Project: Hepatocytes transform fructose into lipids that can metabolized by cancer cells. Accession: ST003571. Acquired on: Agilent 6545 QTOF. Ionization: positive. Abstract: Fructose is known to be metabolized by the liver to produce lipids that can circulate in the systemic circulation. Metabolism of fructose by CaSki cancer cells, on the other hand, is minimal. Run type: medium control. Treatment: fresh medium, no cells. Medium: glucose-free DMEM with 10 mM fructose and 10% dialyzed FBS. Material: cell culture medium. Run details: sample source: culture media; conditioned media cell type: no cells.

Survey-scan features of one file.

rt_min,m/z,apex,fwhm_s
9.58,924.8,3.1e2,7
9.58,616.5,3.1e2,4
9.59,700.4,3.0e2,4
9.60,543.3,2.8e2,3
9.61,265.3,3.0e2,3
9.62,610.8,3.5e2,19
9.62,908.6,3.1e2,3
9.63,257.3,2.8e2,5
9.63,792.8,6.5e2,3
9.64,262.3,6.2e2,6
9.65,659.5,5.0e2,9
9.66,1144.7,3.3e2,15
9.66,572.4,3.2e2,13
9.68,660.0,3.8e2,7
9.69,716.4,4.0e2,31
9.69,726.8,3.4e2,10
9.69,681.5,3.2e2,3
9.70,236.9,2.7e2,13
9.71,528.4,4.5e2,27
9.71,484.4,3.1e2,4
9.73,748.8,5.7e2,5
9.74,704.5,4.1e2,29
9.75,334.3,4.6e2,6
9.77,792.8,6.8e2,8
9.79,858.7,3.5e2,37
9.79,1034.7,2.4e2,3
9.80,724.4,5.6e2,6
9.80,654.3,5.2e2,7
9.80,738.4,4.8e2,4
9.80,703.5,3.6e2,9
9.82,1166.7,2.9e2,5
9.82,748.8,6.9e2,9
9.84,682.0,3.5e2,6
9.85,660.0,3.0e2,2
9.86,214.9,3.4e2,7
9.87,745.6,6.0e2,6
9.87,572.4,3.7e2,30
9.90,681.5,4.2e2,11
9.91,1166.7,3.1e2,4
9.91,616.0,2.8e2,5
9.92,257.3,3.4e2,3
9.92,672.4,3.2e2,10
9.93,660.0,4.0e2,15
9.94,1144.7,3.3e2,9
9.95,700.5,5.2e2,3
9.97,563.5,3.0e2,4
9.97,766.5,2.7e2,5
9.97,236.9,4.2e2,3
9.97,1012.7,3.9e2,38
9.97,1034.7,2.9e2,3
9.97,678.5,2.4e2,4
9.98,748.8,6.6e2,6
9.98,610.8,3.6e2,6
10.00,726.8,2.8e2,5
10.01,408.3,3.2e2,7
10.02,214.9,3.4e2,11
10.02,224.9,2.6e2,6
10.03,813.6,4.8e2,5
10.04,880.7,2.4e2,3
10.06,814.1,5.4e2,6
10.06,836.7,4.4e2,14
10.07,440.4,4.2e2,4
10.08,814.8,6.6e2,129
10.08,434.8,4.8e2,54
10.08,682.7,3.1e2,7
10.08,892.5,3.1e2,6
10.09,908.5,3.1e2,4
10.10,638.0,4.0e2,5
10.10,1144.7,3.3e2,8
10.10,616.0,3.2e2,7
10.11,726.8,2.6e2,3
10.13,610.8,3.6e2,5
10.16,528.4,2.4e2,4
10.17,214.9,3.7e2,10
10.18,281.3,3.7e2,8
10.19,412.9,4.8e2,138
10.19,519.4,3.2e2,2
10.19,519.0,2.7e2,3
10.20,301.2,4.9e2,4
10.20,458.4,3.4e2,2
10.21,257.3,5.2e2,10
10.21,305.3,4.8e2,6
10.21,228.2,4.4e2,9
10.22,236.9,5.6e2,12
10.22,302.2,4.7e2,5
10.26,632.8,4.1e2,29
10.26,892.5,3.4e2,11
10.26,563.6,6.4e2,11
10.26,638.0,5.1e2,15
10.26,504.4,3.8e2,4
10.26,565.5,3.4e2,3
10.27,285.3,6.9e2,9
10.28,924.8,2.7e2,4
10.29,1144.7,2.8e2,3
10.29,1166.7,2.7e2,6
10.29,880.7,2.5e2,6
10.30,612.5,5.7e2,7
10.30,682.7,3.3e2,8
10.31,616.0,4.3e2,6
10.33,858.7,3.7e2,8
10.33,726.9,2.8e2,6
10.38,908.6,2.5e2,5
10.40,858.7,3.4e2,3
10.40,458.4,5.2e2,6
10.40,836.8,4.8e2,101
10.41,214.9,4.3e2,5
10.43,593.9,4.0e2,9
10.43,716.4,3.8e2,34
10.45,705.0,5.5e2,6
10.46,792.8,6.2e2,3
10.46,568.5,3.8e2,5
10.47,748.7,4.4e2,3
10.47,484.4,3.5e2,21
10.49,571.9,4.4e2,11
10.50,892.5,2.8e2,6
10.50,748.8,5.1e2,7
10.50,593.9,4.3e2,15
10.51,683.0,6.0e2,6
10.51,434.8,4.2e2,38
10.51,236.9,3.7e2,5
10.51,610.8,3.4e2,13
10.51,672.4,2.9e2,6
10.53,549.9,3.5e2,4
10.55,792.8,6.3e2,10
10.57,632.8,3.0e2,3
10.60,661.0,4.9e2,6
10.62,1300.9,2.9e2,3
10.63,651.0,3.6e2,3
10.64,748.7,5.3e2,10
10.65,858.7,2.9e2,5
10.65,484.4,4.0e2,5
10.66,549.9,2.9e2,4
10.67,440.4,3.1e2,5
10.69,704.5,4.6e2,27
10.70,1256.9,5.3e2,5
10.70,892.5,3.7e2,16
10.70,748.8,5.7e2,7
10.71,236.9,4.1e2,11
10.71,224.9,3.6e2,15
10.72,848.5,4.3e2,77
10.72,632.8,3.9e2,19
10.72,629.0,3.5e2,4
10.74,610.8,3.5e2,3
10.74,880.7,2.7e2,12
10.77,704.0,3.5e2,4
10.79,1212.9,6.4e2,7
10.79,760.5,3.8e2,31
10.79,607.4,2.6e2,6
10.80,858.7,3.6e2,26
10.80,725.5,3.6e2,9
10.80,672.4,3.1e2,13
10.81,606.9,4.3e2,5
10.83,505.4,3.6e2,4
10.83,381.3,2.9e2,3
10.83,484.4,2.9e2,5
10.84,864.5,2.8e2,4
10.86,527.9,2.7e2,5
10.86,483.4,2.7e2,8
10.87,704.0,3.1e2,3
10.89,434.8,5.0e2,67
10.89,748.8,4.7e2,8
10.91,584.9,5.4e2,5
10.92,585.4,4.5e2,4
10.92,610.8,3.7e2,4
10.94,990.7,4.9e2,94
10.96,236.9,3.6e2,10
10.97,904.7,2.5e2,6
10.99,562.9,5.5e2,5
11.00,311.3,5.5e2,8
11.00,654.8,3.2e2,3
11.01,880.7,2.8e2,12
11.02,527.9,2.7e2,4
11.03,505.4,3.3e2,16
11.06,374.3,5.0e2,5
11.08,319.3,5.4e2,6
11.08,358.3,3.4e2,4
11.08,541.4,3.6e2,4
11.08,936.6,2.5e2,4
11.10,540.9,6.1e2,5
11.10,214.9,4.3e2,12
11.11,236.9,4.1e2,6
11.13,848.5,4.3e2,100
11.13,654.8,2.9e2,8
11.13,1012.7,3.2e2,13
11.14,703.5,3.3e2,4
11.15,748.8,4.3e2,5
11.15,473.4,3.8e2,5
11.17,628.2,4.3e2,5
11.17,948.7,2.5e2,2
11.18,1038.8,5.4e2,5
11.18,716.4,4.0e2,11
11.18,672.4,2.9e2,13
11.19,518.9,5.4e2,7
11.19,224.9,3.5e2,11
11.21,519.4,5.9e2,4
11.22,892.5,3.4e2,12
11.23,748.7,4.6e2,8
11.27,610.8,2.8e2,4
11.28,236.9,3.6e2,8
11.29,748.8,4.8e2,9
11.30,496.9,5.0e2,7
11.30,654.8,3.3e2,5
11.30,1012.7,3.0e2,6
11.32,497.4,3.2e2,2
11.33,638.0,4.2e2,6
11.33,858.7,3.8e2,47
11.33,716.4,3.6e2,9
11.34,703.5,3.0e2,7
11.35,340.4,4.2e2,11
11.35,401.3,3.5e2,4
11.36,792.8,6.7e2,17
11.38,571.9,4.7e2,18
11.38,816.6,3.5e2,17
11.38,286.9,2.8e2,6
11.39,990.7,3.4e2,15
11.40,748.8,4.5e2,17
11.40,412.9,3.5e2,5
11.42,336.3,5.6e2,15
11.43,946.8,3.3e2,9
11.44,474.9,5.7e2,6
11.44,880.7,3.1e2,9
11.45,236.9,5.6e2,4
11.47,616.0,4.7e2,5
11.51,224.9,3.9e2,17
11.52,593.9,3.5e2,13
11.52,440.4,3.3e2,6
11.53,638.0,3.7e2,9
11.53,1012.7,3.3e2,5
11.54,462.4,4.9e2,4
11.55,452.9,4.8e2,7
11.57,616.0,2.8e2,3
11.57,453.4,2.8e2,3
11.58,748.8,3.4e2,9
11.58,286.9,2.9e2,4
11.59,492.4,6.3e2,5
11.59,792.8,6.1e2,16
11.59,704.5,3.4e2,12
11.59,946.8,2.7e2,5
11.61,716.4,3.8e2,12
11.62,429.2,4.2e2,4
11.62,990.7,3.3e2,14
11.62,892.5,3.4e2,29
11.65,571.9,3.0e2,5
11.66,638.0,3.2e2,5
11.67,792.8,5.6e2,15
11.67,439.4,5.3e2,5
11.67,654.8,3.4e2,22
11.69,660.5,3.5e2,8
11.70,456.8,5.5e2,107
11.70,637.5,3.7e2,8
11.71,214.9,3.4e2,5
11.72,880.7,2.6e2,2
11.73,728.6,2.5e2,3
11.74,672.4,3.0e2,5
11.74,748.8,3.0e2,2
11.76,1012.7,2.7e2,4
11.76,722.5,2.3e2,4
11.80,748.7,3.1e2,3
11.81,864.5,2.8e2,4
11.81,224.9,3.6e2,21
11.81,659.5,3.1e2,6
11.82,537.4,4.2e2,7
11.83,315.2,3.9e2,2
11.83,610.8,3.0e2,3
11.83,354.3,2.9e2,3
11.84,259.2,6.6e2,6
11.85,748.7,3.3e2,3
11.86,286.9,3.6e2,5
11.86,413.3,3.3e2,4
11.86,214.9,3.3e2,9
11.86,632.8,3.2e2,9
11.87,672.4,2.8e2,4
11.87,1012.7,2.4e2,4
11.88,748.7,3.0e2,4
11.89,484.4,4.6e2,25
11.90,336.3,4.2e2,10
11.90,593.9,3.0e2,6
11.91,716.4,3.9e2,14
11.93,339.3,2.4e2,2
11.94,880.7,3.9e2,15
11.99,968.8,3.2e2,6
12.00,593.4,4.1e2,7
12.00,505.4,2.6e2,5
12.01,549.4,4.3e2,12
12.01,412.9,3.7e2,12
12.03,659.5,3.7e2,6
12.04,615.5,4.1e2,5
12.04,434.8,4.0e2,27
12.04,748.8,3.6e2,7
12.04,904.7,3.6e2,6
12.05,760.5,4.9e2,98
12.06,236.9,4.2e2,20
12.07,792.8,5.2e2,17
12.07,836.8,4.8e2,30
12.07,704.5,3.6e2,18
12.08,684.6,2.7e2,2
12.09,676.8,2.7e2,3
12.10,214.9,3.4e2,8
12.12,892.5,3.6e2,18
12.14,1094.6,6.5e2,4
12.15,458.4,3.3e2,6
12.18,968.8,2.6e2,4
12.19,571.4,3.8e2,10
12.22,1095.4,6.4e2,13
12.23,904.7,2.7e2,3
12.25,792.8,4.7e2,7
12.25,858.7,4.1e2,29
12.25,214.9,3.2e2,3
12.28,286.9,3.3e2,12
12.29,748.7,4.0e2,6
12.29,615.5,3.9e2,5
12.29,820.5,3.1e2,4
12.29,880.7,2.9e2,13
12.30,417.2,4.5e2,5
12.30,1095.6,3.8e2,3
12.31,704.5,3.1e2,8
12.31,660.5,2.9e2,2
12.32,792.8,5.2e2,7
12.32,716.4,4.1e2,12
12.32,632.8,3.0e2,7
12.33,550.9,2.9e2,4
12.34,593.4,3.0e2,3
12.34,672.4,2.6e2,4
12.37,484.4,3.3e2,4
12.37,1263.6,3.2e2,3
12.43,236.9,4.2e2,12
12.45,641.5,6.9e2,7
12.46,748.7,3.2e2,8
12.46,632.8,3.1e2,5
12.48,836.8,4.2e2,36
12.54,716.4,3.0e2,14
12.56,632.8,3.2e2,8
12.56,880.7,3.0e2,4
12.59,654.8,3.0e2,4
12.59,597.5,5.3e2,7
12.60,936.6,3.2e2,8
12.64,483.4,3.1e2,3
12.65,748.7,2.6e2,4
12.66,712.5,5.0e2,5
12.66,642.4,4.0e2,3
12.66,304.3,3.1e2,5
12.67,430.4,6.0e2,6
12.67,484.4,4.5e2,18
12.67,1094.9,3.7e2,3
12.68,682.8,5.5e2,217
12.68,640.5,2.7e2,5
12.69,281.3,2.7e2,3
12.69,302.2,5.6e2,5
12.69,329.2,5.3e2,3
12.69,1095.1,3.4e2,2
12.70,408.3,5.7e2,7
12.70,214.9,4.1e2,19
12.70,684.6,3.2e2,4
12.71,236.9,5.2e2,13
12.71,760.5,4.9e2,441
12.71,276.3,3.6e2,3
12.72,858.7,3.8e2,28
12.72,257.3,2.7e2,3
12.73,434.8,4.3e2,20
12.73,952.6,2.4e2,6
12.75,748.6,3.7e2,9
12.77,593.6,3.9e2,4
12.78,880.7,3.1e2,10
12.78,383.4,6.3e2,9
12.79,362.3,5.3e2,6
12.79,593.6,3.5e2,5
12.82,536.4,6.6e2,7
12.82,792.8,5.1e2,38
12.82,163.1,3.8e2,5
12.82,167.1,3.7e2,3
12.82,265.3,3.2e2,10
12.82,632.8,3.2e2,6
12.82,617.6,3.1e2,6
12.83,514.3,3.6e2,4
12.83,286.9,4.6e2,17
12.84,880.7,2.7e2,9
12.86,892.5,3.1e2,4
12.92,660.5,3.9e2,3
12.92,434.8,3.9e2,14
12.97,660.5,3.4e2,12
12.98,484.4,4.5e2,5
13.00,236.9,3.5e2,17
13.02,508.5,6.1e2,6
13.03,892.5,3.2e2,13
13.03,660.8,6.5e2,62
13.03,704.5,3.7e2,9
13.05,412.9,2.7e2,5
13.07,880.7,2.6e2,4
13.07,702.2,4.0e2,4
13.07,792.8,3.0e2,6
13.15,796.6,3.9e2,10
13.18,836.8,2.7e2,2
13.20,619.6,6.9e2,6
13.20,198.2,4.0e2,5
13.22,376.3,6.6e2,6
13.22,620.6,3.3e2,4
13.26,469.4,4.5e2,3
13.26,770.8,2.4e2,4
13.27,625.4,5.4e2,5
13.29,484.4,4.2e2,26
